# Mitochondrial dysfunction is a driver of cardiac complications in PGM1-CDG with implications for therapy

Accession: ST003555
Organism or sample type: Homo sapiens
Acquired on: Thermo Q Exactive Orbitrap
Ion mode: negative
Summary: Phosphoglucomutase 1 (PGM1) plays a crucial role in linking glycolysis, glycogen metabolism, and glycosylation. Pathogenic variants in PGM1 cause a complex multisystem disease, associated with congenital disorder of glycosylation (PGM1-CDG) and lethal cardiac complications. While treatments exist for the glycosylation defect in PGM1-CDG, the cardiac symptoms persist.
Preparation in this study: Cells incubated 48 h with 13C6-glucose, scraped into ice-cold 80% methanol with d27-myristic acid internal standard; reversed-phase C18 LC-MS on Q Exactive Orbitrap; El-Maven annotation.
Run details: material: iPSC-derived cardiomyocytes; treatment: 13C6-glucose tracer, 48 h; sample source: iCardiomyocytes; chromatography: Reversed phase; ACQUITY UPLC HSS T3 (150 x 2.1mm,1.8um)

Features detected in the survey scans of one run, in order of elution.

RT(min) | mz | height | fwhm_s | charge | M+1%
17.04 | 100.934 | 6.0e6 | 9 | - | -
17.06 | 129.056 | 9.1e6 | 2 | - | -
17.08 | 116.929 | 1.8e7 | 8 | - | -
17.09 | 141.017 | 1.2e7 | 3 | - | -
17.11 | 168.103 | 6.9e5 | 53 | - | -
17.11 | 132.924 | 3.8e6 | 18 | - | -
17.11 | 99.926 | 2.4e6 | 19 | - | -
17.12 | 141.017 | 1.2e7 | 15 | - | -
17.14 | 119.035 | 4.7e6 | 10 | - | -
17.16 | 87.045 | 1.7e7 | 2 | - | -
17.18 | 87.045 | 1.8e7 | 4 | - | -
17.18 | 133.014 | 4.8e6 | 8 | - | -
17.19 | 132.923 | 3.7e6 | 5 | - | -
17.20 | 119.035 | 4.7e6 | 6 | - | -
17.20 | 258.134 | 6.1e5 | 84 | - | -
17.25 | 87.045 | 1.7e7 | 2 | - | -
17.27 | 87.045 | 1.7e7 | 4 | - | -
17.28 | 145.087 | 8.9e6 | 2 | - | -
17.29 | 87.045 | 1.8e7 | 3 | - | -
17.29 | 212.075 | 1.3e7 | 108 | - | -
17.29 | 133.014 | 4.7e6 | 2 | - | -
17.30 | 145.087 | 1.0e7 | 2 | - | -
17.30 | 100.934 | 6.0e6 | 8 | - | -
17.30 | 132.923 | 3.7e6 | 10 | - | -
17.30 | 116.921 | 3.5e6 | 6 | - | -
17.30 | 143.108 | 3.0e6 | 70 | 1 | 8
17.30 | 211.059 | 5.4e5 | 24 | - | -
17.31 | 119.035 | 4.3e6 | 5 | - | -
17.32 | 87.045 | 1.7e7 | 2 | - | -
17.32 | 141.017 | 1.1e7 | 3 | - | -
17.32 | 203.002 | 5.3e5 | 16 | - | -
17.35 | 87.045 | 1.8e7 | 4 | - | -
17.42 | 130.944 | 1.4e7 | 32 | - | -
17.42 | 141.017 | 1.1e7 | 11 | - | -
17.42 | 133.014 | 5.1e6 | 5 | - | -
17.42 | 116.921 | 3.6e6 | 49 | - | -
17.42 | 99.926 | 2.3e6 | 13 | - | -
17.45 | 87.045 | 1.8e7 | 11 | - | -
17.46 | 100.934 | 5.9e6 | 11 | - | -
17.46 | 119.035 | 4.8e6 | 11 | - | -
17.48 | 146.090 | 1.0e6 | 34 | - | -
17.51 | 145.087 | 1.3e7 | 4 | - | -
17.55 | 87.045 | 1.7e7 | 4 | - | -
17.56 | 145.087 | 1.2e7 | 5 | - | -
17.56 | 144.067 | 3.1e6 | 33 | 1 | 6
17.60 | 141.017 | 9.9e6 | 10 | - | -
17.60 | 100.934 | 5.8e6 | 12 | - | -
17.61 | 116.929 | 1.8e7 | 11 | - | -
17.61 | 132.923 | 3.5e6 | 6 | - | -
17.61 | 165.019 | 1.7e6 | 23 | 1 | 10
17.61 | 289.067 | 1.1e6 | 18 | 1 | 14
17.62 | 286.129 | 1.5e6 | 44 | 1 | 16
17.67 | 133.014 | 4.7e6 | 6 | - | -
17.67 | 119.035 | 4.6e6 | 5 | - | -
17.67 | 132.923 | 3.5e6 | 6 | - | -
17.68 | 481.977 | 6.9e5 | 25 | - | -
17.69 | 192.023 | 5.6e5 | 26 | - | -
17.70 | 87.045 | 1.7e7 | 4 | - | -
17.71 | 193.026 | 8.9e5 | 5 | - | -
17.71 | 327.071 | 6.6e5 | 22 | - | -
17.72 | 130.944 | 1.2e7 | 3 | - | -
17.72 | 303.083 | 7.1e6 | 19 | - | -
17.72 | 305.089 | 6.3e6 | 18 | - | -
17.72 | 307.096 | 4.8e6 | 18 | - | -
17.72 | 306.093 | 4.4e6 | 19 | - | -
17.72 | 309.103 | 2.3e6 | 19 | - | -
17.72 | 285.072 | 9.9e5 | 18 | - | -
17.72 | 311.110 | 8.1e5 | 19 | - | -
17.72 | 521.984 | 6.5e5 | 38 | - | -
17.72 | 289.086 | 6.3e5 | 17 | - | -
17.72 | 288.082 | 5.8e5 | 18 | - | -
17.72 | 408.025 | 5.8e5 | 15 | - | -
17.72 | 329.078 | 4.9e5 | 21 | - | -
17.73 | 119.035 | 4.6e6 | 5 | - | -
17.73 | 167.035 | 4.5e6 | 6 | - | -
17.73 | 308.100 | 3.3e6 | 18 | - | -
17.73 | 304.086 | 2.6e6 | 18 | - | -
17.73 | 310.106 | 1.4e6 | 19 | - | -
17.73 | 405.015 | 9.6e5 | 16 | - | -
17.73 | 287.079 | 8.4e5 | 18 | - | -
17.73 | 325.065 | 7.3e5 | 20 | 1 | 36
17.73 | 407.022 | 7.1e5 | 16 | - | -
17.73 | 406.019 | 6.4e5 | 16 | - | -
17.73 | 194.030 | 5.2e5 | 29 | - | -
17.74 | 403.008 | 1.1e6 | 16 | 1 | 29
17.76 | 145.087 | 6.7e6 | 3 | - | -
17.77 | 130.944 | 1.2e7 | 3 | - | -
17.77 | 167.035 | 5.3e6 | 3 | - | -
17.77 | 133.014 | 4.3e6 | 3 | - | -
17.77 | 132.923 | 3.2e6 | 12 | - | -
17.82 | 87.045 | 1.6e7 | 2 | - | -
17.82 | 145.087 | 5.1e6 | 12 | - | -
17.86 | 119.035 | 4.3e6 | 11 | - | -
17.87 | 116.929 | 1.7e7 | 13 | - | -
17.87 | 141.017 | 1.1e7 | 4 | - | -
17.87 | 133.014 | 4.9e6 | 12 | - | -
17.87 | 130.944 | 1.1e7 | 2 | - | -
17.89 | 87.045 | 1.7e7 | 7 | - | -
17.90 | 130.944 | 1.2e7 | 9 | - | -
17.90 | 139.040 | 5.8e5 | 19 | - | -
17.91 | 167.035 | 1.1e7 | 8 | 1 | 8
17.91 | 141.017 | 1.1e7 | 4 | - | -
17.91 | 157.051 | 2.9e6 | 27 | 1 | 7
17.91 | 113.061 | 8.5e5 | 30 | - | -
17.97 | 167.035 | 1.0e7 | 13 | - | -
17.97 | 170.082 | 9.8e6 | 27 | 1 | 8
17.99 | 141.017 | 1.2e7 | 6 | - | -
17.99 | 482.961 | 7.3e5 | 32 | - | -
18.01 | 132.923 | 3.2e6 | 5 | - | -
18.03 | 130.944 | 1.2e7 | 10 | - | -
18.04 | 119.035 | 4.6e6 | 5 | - | -
18.05 | 212.075 | 1.3e7 | 21 | - | -
18.05 | 133.014 | 4.9e6 | 23 | - | -
18.05 | 132.924 | 3.8e6 | 4 | - | -
18.05 | 211.059 | 7.0e5 | 18 | - | -
18.06 | 100.934 | 5.7e6 | 30 | - | -
18.06 | 175.098 | 4.6e6 | 29 | 1 | 9
18.07 | 87.045 | 1.7e7 | 12 | - | -
18.11 | 130.944 | 1.2e7 | 12 | - | -
18.12 | 87.045 | 1.7e7 | 4 | - | -
18.12 | 212.075 | 1.2e7 | 7 | - | -
18.12 | 119.035 | 4.4e6 | 5 | - | -
18.15 | 87.045 | 1.7e7 | 2 | - | -
18.15 | 128.108 | 6.1e5 | 27 | - | -
18.18 | 274.166 | 1.6e6 | 46 | 1 | 14
18.20 | 87.045 | 1.8e7 | 5 | - | -
18.20 | 116.929 | 1.6e7 | 16 | - | -
18.20 | 132.924 | 3.2e6 | 7 | - | -
18.20 | 159.066 | 1.7e6 | 35 | 1 | 8
18.24 | 87.045 | 1.8e7 | 9 | - | -
18.25 | 212.075 | 1.3e7 | 9 | - | -
18.25 | 303.192 | 4.9e5 | 58 | - | -
18.26 | 132.924 | 3.3e6 | 9 | - | -
18.27 | 119.035 | 5.0e6 | 13 | - | -
18.27 | 175.098 | 3.8e6 | 18 | - | -
18.27 | 142.124 | 1.5e6 | 183 | - | -
18.28 | 129.056 | 1.7e7 | 3 | - | -
18.29 | 130.944 | 1.1e7 | 5 | - | -
18.31 | 141.017 | 1.4e7 | 20 | - | -
18.38 | 130.944 | 1.2e7 | 9 | - | -
18.38 | 133.014 | 4.6e6 | 9 | - | -
18.38 | 527.971 | 8.8e5 | 32 | 1 | 14
18.38 | 200.859 | 6.7e5 | 35 | - | -
18.39 | 511.006 | 4.1e6 | 28 | 1 | 15
18.39 | 132.924 | 3.2e6 | 4 | - | -
18.40 | 87.045 | 1.7e7 | 2 | - | -
18.40 | 116.929 | 1.4e7 | 3 | - | -
18.40 | 212.075 | 1.2e7 | 4 | - | -
18.40 | 119.035 | 4.6e6 | 8 | - | -
18.40 | 506.993 | 9.4e5 | 26 | - | -
18.42 | 141.017 | 1.6e7 | 8 | - | -
18.44 | 505.989 | 6.9e6 | 28 | - | -
18.44 | 532.988 | 5.2e5 | 31 | - | -
18.45 | 212.075 | 1.2e7 | 4 | - | -
18.49 | 154.124 | 5.1e5 | 36 | - | -
18.52 | 87.045 | 1.7e7 | 3 | - | -
18.53 | 137.024 | 6.8e5 | 27 | - | -
18.54 | 100.934 | 5.5e6 | 33 | - | -
18.54 | 133.014 | 4.8e6 | 12 | - | -
18.55 | 116.929 | 1.6e7 | 6 | - | -
18.58 | 87.045 | 1.7e7 | 5 | - | -
18.62 | 132.924 | 3.5e6 | 11 | - | -
18.62 | 99.045 | 1.1e6 | 79 | - | -
18.62 | 240.124 | 7.8e5 | 27 | - | -
18.63 | 87.045 | 1.7e7 | 4 | - | -
18.63 | 212.075 | 1.3e7 | 12 | - | -
18.63 | 218.140 | 4.3e6 | 11 | - | -
18.64 | 141.092 | 2.9e6 | 26 | - | -
18.68 | 171.066 | 2.5e6 | 22 | 1 | 9
18.69 | 87.045 | 1.8e7 | 9 | - | -
18.72 | 87.045 | 1.6e7 | 4 | - | -
18.76 | 212.075 | 1.2e7 | 3 | - | -
18.78 | 143.071 | 1.5e6 | 43 | 1 | 9
18.79 | 133.014 | 4.5e6 | 9 | - | -
18.79 | 230.140 | 7.2e5 | 30 | - | -
18.82 | 87.045 | 1.6e7 | 2 | - | -
18.83 | 212.075 | 1.2e7 | 4 | - | -
18.87 | 87.045 | 1.7e7 | 3 | - | -
18.88 | 132.924 | 3.5e6 | 2 | - | -
18.89 | 130.944 | 1.3e7 | 29 | - | -
18.89 | 159.103 | 4.4e6 | 49 | - | -
18.95 | 133.014 | 4.9e6 | 15 | - | -
18.97 | 186.114 | 4.4e6 | 31 | - | -
19.01 | 212.075 | 1.3e7 | 20 | - | -
19.01 | 132.923 | 5.1e6 | 11 | - | -
19.01 | 119.035 | 5.0e6 | 133 | - | -
19.01 | 210.150 | 3.1e6 | 24 | 1 | 13
19.01 | 185.082 | 9.9e5 | 33 | - | -
19.02 | 302.051 | 7.0e5 | 23 | - | -
19.03 | 325.078 | 2.0e6 | 23 | - | -
19.03 | 323.072 | 1.7e6 | 24 | - | -
19.03 | 329.092 | 5.1e5 | 23 | - | -
19.04 | 320.061 | 4.4e6 | 23 | 1 | 23
19.04 | 324.075 | 2.5e6 | 23 | - | -
19.04 | 326.082 | 1.8e6 | 23 | - | -
19.04 | 328.088 | 8.4e5 | 23 | - | -
19.06 | 130.944 | 1.5e7 | 3 | - | -
19.07 | 284.223 | 9.0e5 | 28 | 1 | 18
19.07 | 401.338 | 7.5e5 | 26 | 1 | 26
19.07 | 328.249 | 5.0e5 | 27 | - | -
19.08 | 357.275 | 9.2e5 | 27 | 1 | 24
19.09 | 355.259 | 1.1e6 | 27 | - | -
19.10 | 99.006 | 6.6e5 | 51 | - | -
19.14 | 113.022 | 1.4e6 | 63 | - | -
19.16 | 132.924 | 5.0e6 | 6 | - | -
19.16 | 295.202 | 8.7e5 | 24 | - | -
19.16 | 289.101 | 8.6e5 | 18 | 1 | 15
19.16 | 181.010 | 7.6e5 | 30 | - | -
19.17 | 263.012 | 6.4e5 | 30 | - | -
19.18 | 223.020 | 5.9e6 | 49 | 1 | 7
19.18 | 333.091 | 6.1e5 | 16 | - | -
19.25 | 371.291 | 5.6e5 | 27 | - | -
19.25 | 143.021 | 5.1e5 | 52 | - | -
19.26 | 142.020 | 2.3e6 | 82 | - | -
19.29 | 342.043 | 7.7e5 | 21 | 1 | 26
19.29 | 322.068 | 2.3e6 | 24 | - | -
19.29 | 327.085 | 1.3e6 | 23 | - | -
19.29 | 346.057 | 5.5e5 | 20 | - | -
19.31 | 103.040 | 6.0e6 | 118 | - | -
19.32 | 100.934 | 9.9e6 | 45 | - | -
19.34 | 368.153 | 2.6e6 | 26 | - | -
19.38 | 345.275 | 6.2e5 | 27 | 1 | 20
19.39 | 132.924 | 5.4e6 | 16 | - | -
19.39 | 305.022 | 1.8e6 | 32 | - | -
19.39 | 197.043 | 5.3e5 | 79 | - | -
19.42 | 365.031 | 1.1e6 | 14 | 1 | 14
19.42 | 183.027 | 6.1e5 | 68 | - | -
19.43 | 269.013 | 6.3e5 | 17 | - | -
19.44 | 201.025 | 1.4e7 | 24 | 1 | 6
19.44 | 212.075 | 1.2e7 | 32 | - | -
19.44 | 283.028 | 4.7e6 | 21 | 1 | 10
19.44 | 127.001 | 4.1e6 | 72 | - | -
19.44 | 202.026 | 1.8e6 | 24 | 1 | 14
19.44 | 185.043 | 1.2e6 | 72 | - | -
19.44 | 209.004 | 6.8e5 | 38 | - | -
19.44 | 229.057 | 6.0e5 | 24 | - | -
19.45 | 317.976 | 1.5e6 | 49 | 1 | 10
19.45 | 352.158 | 1.5e6 | 71 | 1 | 15
19.45 | 156.991 | 1.2e6 | 55 | - | -
19.45 | 202.987 | 6.9e5 | 30 | - | -
19.45 | 236.992 | 6.8e5 | 22 | - | -
19.46 | 189.008 | 1.1e6 | 31 | - | -
19.46 | 187.010 | 1.1e6 | 24 | - | -
19.46 | 257.150 | 7.0e5 | 29 | - | -
19.47 | 217.003 | 1.0e7 | 34 | 1 | 6
19.47 | 234.976 | 8.5e6 | 50 | 1 | 7
19.47 | 299.006 | 2.2e6 | 25 | 1 | 9
19.47 | 169.012 | 1.9e6 | 64 | - | -
19.47 | 169.048 | 1.4e6 | 87 | - | -
19.47 | 318.974 | 4.9e5 | 38 | - | -
19.48 | 316.978 | 1.2e6 | 39 | - | -
19.48 | 381.009 | 6.0e5 | 22 | - | -
19.49 | 244.155 | 2.4e6 | 31 | - | -
19.50 | 118.927 | 8.5e5 | 117 | - | -
19.54 | 147.030 | 7.5e5 | 3 | - | -
19.57 | 99.926 | 3.5e6 | 209 | - | -
19.57 | 147.030 | 8.3e5 | 3 | - | -
19.57 | 132.924 | 5.8e6 | 16 | - | -
19.57 | 116.921 | 5.4e6 | 94 | - | -
19.57 | 113.926 | 2.3e6 | 289 | - | -
19.57 | 171.066 | 1.6e6 | 42 | - | -
19.57 | 117.919 | 1.4e6 | 133 | - | -
19.57 | 221.139 | 1.1e6 | 63 | - | -
19.57 | 133.924 | 6.9e5 | 120 | - | -
19.58 | 100.934 | 9.6e6 | 12 | - | -
19.58 | 87.009 | 7.6e6 | 108 | - | -
19.61 | 235.973 | 4.3e6 | 82 | - | -
19.61 | 99.082 | 1.5e6 | 28 | - | -
19.61 | 163.040 | 1.2e6 | 30 | - | -
19.62 | 238.108 | 1.4e6 | 25 | 1 | 14
19.62 | 260.186 | 7.2e5 | 51 | - | -
19.64 | 141.092 | 1.0e7 | 27 | - | -
19.67 | 208.950 | 8.2e5 | 64 | - | -
19.67 | 238.969 | 4.9e5 | 63 | - | -
19.69 | 147.030 | 1.0e6 | 7 | - | -
19.70 | 159.103 | 6.5e6 | 50 | - | -
19.70 | 158.119 | 5.3e6 | 76 | - | -
19.70 | 236.971 | 3.2e6 | 25 | 1 | 7
19.74 | 157.087 | 9.6e6 | 14 | - | -
19.74 | 187.098 | 2.8e6 | 8 | - | -
19.75 | 239.090 | 8.4e5 | 27 | - | -
19.76 | 130.943 | 7.2e5 | 4 | - | -
19.76 | 579.028 | 6.7e5 | 14 | 1 | 27
19.77 | 132.924 | 5.2e6 | 25 | - | -
19.77 | 116.921 | 5.2e6 | 6 | - | -
19.78 | 157.087 | 1.0e7 | 18 | 1 | 9
19.78 | 117.929 | 2.9e6 | 63 | - | -
19.79 | 141.092 | 1.4e7 | 3 | - | -
19.79 | 129.056 | 4.3e6 | 25 | - | -
19.79 | 155.002 | 3.1e6 | 56 | - | -
19.79 | 236.971 | 3.1e6 | 50 | - | -
19.79 | 203.129 | 1.6e6 | 74 | - | -
19.79 | 147.030 | 1.2e6 | 10 | - | -
19.79 | 212.093 | 5.9e5 | 142 | - | -
19.84 | 87.009 | 8.1e6 | 9 | - | -
19.85 | 100.934 | 8.7e6 | 6 | - | -
19.86 | 214.181 | 2.7e6 | 118 | - | -
19.86 | 199.098 | 6.2e5 | 31 | - | -
19.89 | 187.098 | 4.2e6 | 23 | 1 | 11
19.92 | 218.140 | 5.7e6 | 88 | - | -
19.92 | 272.186 | 6.8e5 | 46 | - | -
19.92 | 145.062 | 6.0e5 | 95 | - | -
19.93 | 130.944 | 1.7e7 | 4 | - | -
19.93 | 212.075 | 1.3e7 | 13 | - | -
19.93 | 147.030 | 1.3e6 | 4 | - | -
19.94 | 270.087 | 5.2e5 | 138 | - | -
19.95 | 141.092 | 1.7e7 | 14 | - | -
19.96 | 147.030 | 1.3e6 | 9 | - | -
20.00 | 113.097 | 1.2e7 | 9 | - | -
20.00 | 198.114 | 1.5e6 | 35 | - | -
20.02 | 116.921 | 4.9e6 | 19 | - | -
20.02 | 200.166 | 6.5e5 | 98 | - | -
20.02 | 254.103 | 5.3e5 | 22 | - | -
20.04 | 114.092 | 1.1e6 | 65 | - | -
20.05 | 195.100 | 1.9e6 | 22 | 1 | 10
20.08 | 113.097 | 1.4e7 | 5 | 1 | 8
20.08 | 94.981 | 1.1e6 | 34 | - | -
20.09 | 121.030 | 2.9e6 | 273 | - | -
20.12 | 212.075 | 1.2e7 | 12 | - | -
20.12 | 158.119 | 6.0e6 | 39 | - | -
20.12 | 274.166 | 2.3e6 | 37 | - | -
20.12 | 209.067 | 1.7e6 | 55 | - | -
20.13 | 222.150 | 9.5e5 | 42 | - | -
20.14 | 185.130 | 5.8e5 | 27 | - | -
20.16 | 228.160 | 2.4e6 | 127 | - | -
20.18 | 286.238 | 2.0e6 | 46 | - | -
20.18 | 147.030 | 1.5e6 | 8 | - | -
20.19 | 186.114 | 4.1e6 | 24 | 1 | 10
20.19 | 270.207 | 5.7e5 | 64 | - | -
20.24 | 130.944 | 1.8e7 | 9 | - | -
20.24 | 234.976 | 6.4e6 | 31 | - | -
20.24 | 132.924 | 5.0e6 | 10 | - | -
20.24 | 169.087 | 2.3e6 | 36 | - | -
20.24 | 184.098 | 2.0e6 | 28 | 1 | 9
20.24 | 125.097 | 1.7e6 | 33 | - | -
20.24 | 135.045 | 7.4e5 | 26 | - | -
20.29 | 130.944 | 1.8e7 | 2 | - | -
20.29 | 270.134 | 5.4e5 | 37 | - | -
20.31 | 171.103 | 4.8e6 | 27 | 1 | 11
20.31 | 214.108 | 1.8e6 | 40 | - | -
20.32 | 130.944 | 1.8e7 | 7 | - | -
20.32 | 212.075 | 1.2e7 | 10 | - | -
20.32 | 116.921 | 4.8e6 | 46 | - | -
20.32 | 200.129 | 3.6e6 | 24 | 1 | 11
20.32 | 142.095 | 2.1e6 | 73 | - | -
20.32 | 147.030 | 1.7e6 | 6 | - | -
20.34 | 240.124 | 7.9e5 | 82 | - | -
20.35 | 482.961 | 2.0e6 | 35 | 1 | 15
20.35 | 487.978 | 1.0e6 | 34 | - | -
20.36 | 337.285 | 5.7e5 | 31 | 1 | 24
20.37 | 147.030 | 1.7e6 | 10 | - | -
20.38 | 132.924 | 4.4e6 | 5 | - | -
20.41 | 130.944 | 1.8e7 | 13 | - | -
20.41 | 212.075 | 1.2e7 | 6 | - | -
20.41 | 202.108 | 2.6e6 | 135 | - | -
20.41 | 521.984 | 5.6e5 | 49 | - | -
20.41 | 298.238 | 5.3e5 | 24 | - | -
20.43 | 256.228 | 1.5e6 | 23 | - | -
20.44 | 182.119 | 1.0e6 | 59 | - | -
20.50 | 144.103 | 1.0e6 | 68 | - | -
20.51 | 87.009 | 8.1e6 | 262 | - | -
20.51 | 132.924 | 4.6e6 | 8 | - | -
20.51 | 129.056 | 4.4e6 | 136 | - | -
20.52 | 168.067 | 8.1e5 | 65 | - | -
20.52 | 250.108 | 5.6e5 | 27 | - | -
20.52 | 72.993 | 4.9e5 | 90 | - | -
20.54 | 103.040 | 6.4e6 | 212 | - | -
20.56 | 218.140 | 6.0e6 | 85 | - | -
20.57 | 159.103 | 1.3e7 | 50 | - | -
20.57 | 147.030 | 1.7e6 | 2 | - | -
20.60 | 130.944 | 1.6e7 | 6 | - | -
20.61 | 224.129 | 1.8e6 | 60 | - | -
20.61 | 96.960 | 1.0e6 | 43 | - | -
20.62 | 212.075 | 1.3e7 | 10 | - | -
20.62 | 147.030 | 1.8e6 | 5 | - | -
20.64 | 116.929 | 1.7e7 | 3 | - | -
20.66 | 115.040 | 6.2e6 | 193 | - | -
20.66 | 145.014 | 3.7e6 | 76 | - | -
20.68 | 130.944 | 1.3e7 | 3 | - | -
20.70 | 212.075 | 1.2e7 | 8 | - | -
20.71 | 618.921 | 4.9e5 | 26 | - | -
20.72 | 130.944 | 1.4e7 | 5 | - | -
20.72 | 399.322 | 1.4e6 | 46 | 1 | 27
20.76 | 590.927 | 6.1e5 | 25 | - | -
20.77 | 147.030 | 1.8e6 | 2 | - | -
20.78 | 116.929 | 1.4e7 | 3 | - | -
20.78 | 141.017 | 1.2e7 | 2 | - | -
20.78 | 527.971 | 1.8e6 | 36 | - | -
20.78 | 532.988 | 9.2e5 | 36 | 1 | 20
20.79 | 510.002 | 2.6e6 | 17 | - | -
20.80 | 212.075 | 1.2e7 | 5 | - | -
20.80 | 508.999 | 2.1e6 | 18 | - | -
20.82 | 193.026 | 4.9e5 | 24 | - | -
20.86 | 141.017 | 1.0e7 | 5 | - | -
20.86 | 133.014 | 4.4e6 | 64 | 1 | 5
20.86 | 191.020 | 2.8e6 | 27 | - | -
20.86 | 147.030 | 1.8e6 | 14 | - | -
20.87 | 161.109 | 5.0e5 | 19 | - | -
20.89 | 212.075 | 1.3e7 | 5 | - | -
20.89 | 241.106 | 9.6e5 | 31 | 1 | 14
